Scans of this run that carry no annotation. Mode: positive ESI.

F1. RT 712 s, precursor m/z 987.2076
99.0787 ... 51
117.0956 ... 46
157.1127 ... 34
175.1300 ... 59
215.1427 ... 49
226.9500 ... 79
233.1542 ... 36
233.1780 ... 45
255.1522 ... 33
302.2038 ... 39
310.2356 ... 26
314.2061 ... 29
326.3185 ... 36
326.3761 ... 1000
327.3849 ... 126
331.2219 ... 40
362.9250 ... 30
366.9630 ... 26
369.2694 ... 28
430.9115 ... 45
561.3600 ... 30
671.0180 ... 27

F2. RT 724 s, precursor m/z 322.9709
184.2049 ... 161
186.2207 ... 1000

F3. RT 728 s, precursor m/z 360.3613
90.9765 ... 83
91.0533 ... 1000
92.0559 ... 153
111.1109 ... 25
235.0532 ... 27
266.8211 ... 30
268.3003 ... 951
269.3007 ... 164

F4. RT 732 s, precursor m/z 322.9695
184.2067 ... 119
186.2215 ... 1000

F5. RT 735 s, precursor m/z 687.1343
117.0909 ... 114
175.1326 ... 80
186.1223 ... 207
215.1471 ... 114
233.1747 ... 86
247.8262 ... 83
267.1766 ... 74
273.1821 ... 76
351.2212 ... 96
371.2438 ... 83
389.2517 ... 74
409.2675 ... 179
438.2863 ... 121
438.7843 ... 76
447.3004 ... 134
467.3069 ... 96
496.3368 ... 88
505.3364 ... 93
621.4200 ... 80
679.4613 ... 125
685.4346 ... 82
687.1401 ... 1000

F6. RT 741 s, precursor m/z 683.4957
117.0901 ... 589
157.1229 ... 333
175.1324 ... 529
186.1248 ... 1000
215.1444 ... 798
233.1758 ... 420
244.1647 ... 528
247.8300 ... 334
273.1865 ... 572
302.2080 ... 406
313.1961 ... 328
380.2414 ... 634
389.2448 ... 506
409.2668 ... 504
438.2877 ... 701
447.2954 ... 652
467.3090 ... 368
496.3280 ... 351
505.3366 ... 417
563.3716 ... 606
621.4098 ... 704
679.4530 ... 486

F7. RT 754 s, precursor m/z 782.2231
99.0802 ... 418
117.0903 ... 674
157.1241 ... 590
175.1363 ... 445
186.1239 ... 937
215.1418 ... 630
244.1614 ... 587
247.8241 ... 437
273.1857 ... 965
302.2056 ... 559
305.8719 ... 621
380.2479 ... 483
409.2693 ... 1000
438.2910 ... 754
467.3051 ... 884
496.3357 ... 595
496.8294 ... 478
505.3251 ... 470
525.3577 ... 599
554.3721 ... 643
642.5148 ... 628
679.4569 ... 492

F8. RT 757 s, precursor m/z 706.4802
115.0725 ... 71
167.0559 ... 56
175.1320 ... 49
207.9536 ... 53
214.1319 ... 48
226.9513 ... 127
227.9695 ... 51
233.1478 ... 49
235.8506 ... 56
313.1875 ... 54
430.9118 ... 66
563.3796 ... 53
641.4289 ... 110
641.5037 ... 1000
642.5055 ... 287
706.4712 ... 54

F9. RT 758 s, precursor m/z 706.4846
118.0967 ... 129
157.1029 ... 85
176.1478 ... 93
179.1106 ... 68
186.1255 ... 63
215.1449 ... 95
226.9498 ... 161
255.1414 ... 62
282.1428 ... 63
362.9230 ... 72
389.2395 ... 162
427.2626 ... 68
437.1967 ... 72
438.7794 ... 66
447.2905 ... 110
505.3383 ... 61
563.3790 ... 65
621.4131 ... 72
641.5105 ... 1000
642.5055 ... 378
679.4446 ... 73
680.4812 ... 84

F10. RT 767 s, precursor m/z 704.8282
99.0796 ... 459
117.0930 ... 768
157.1191 ... 762
175.1331 ... 854
186.1221 ... 1000
197.1151 ... 506
215.1449 ... 667
226.9519 ... 762
233.1758 ... 472
244.1631 ... 649
273.1819 ... 813
291.2151 ... 407
380.2453 ... 402
380.7491 ... 435
389.2492 ... 951
430.9061 ... 472
438.2872 ... 752
447.2834 ... 821
467.2967 ... 465
496.3384 ... 476
505.3285 ... 699
621.4093 ... 569

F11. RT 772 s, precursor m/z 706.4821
117.0906 ... 50
175.1334 ... 64
186.1236 ... 103
215.1447 ... 110
233.1768 ... 50
244.1651 ... 66
247.8288 ... 90
267.1762 ... 61
273.1833 ... 71
302.2077 ... 46
380.2444 ... 77
389.2528 ... 59
409.2672 ... 101
438.2840 ... 99
447.2947 ... 96
467.3062 ... 78
496.3346 ... 61
496.8285 ... 56
525.3445 ... 46
621.4185 ... 50
679.4597 ... 61
706.4836 ... 1000

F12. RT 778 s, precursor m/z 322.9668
133.0303 ... 48
170.1088 ... 56
184.2065 ... 262
186.1558 ... 47
186.2222 ... 1000

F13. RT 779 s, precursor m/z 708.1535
175.1337 ... 23
186.1227 ... 51
215.1437 ... 60
267.1776 ... 21
273.1884 ... 21
389.2517 ... 23
409.2621 ... 34
409.7677 ... 23
438.2884 ... 33
438.7895 ... 33
447.2910 ... 42
467.3056 ... 35
467.8176 ... 21
496.3233 ... 27
505.3296 ... 27
554.3718 ... 22
563.3720 ... 32
679.4592 ... 37
705.1554 ... 22
706.1481 ... 833
706.4835 ... 1000

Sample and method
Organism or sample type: Mus musculus
MS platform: maXis
Preparation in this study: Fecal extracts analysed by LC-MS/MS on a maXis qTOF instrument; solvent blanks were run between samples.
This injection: material: feces; method: maXis qTOF, LC-MS/MS; time: 48 hours; treatment: antibiotics (ampicillin, vancomycin, neomycin, metronidazole) and bile acid gavage
Title: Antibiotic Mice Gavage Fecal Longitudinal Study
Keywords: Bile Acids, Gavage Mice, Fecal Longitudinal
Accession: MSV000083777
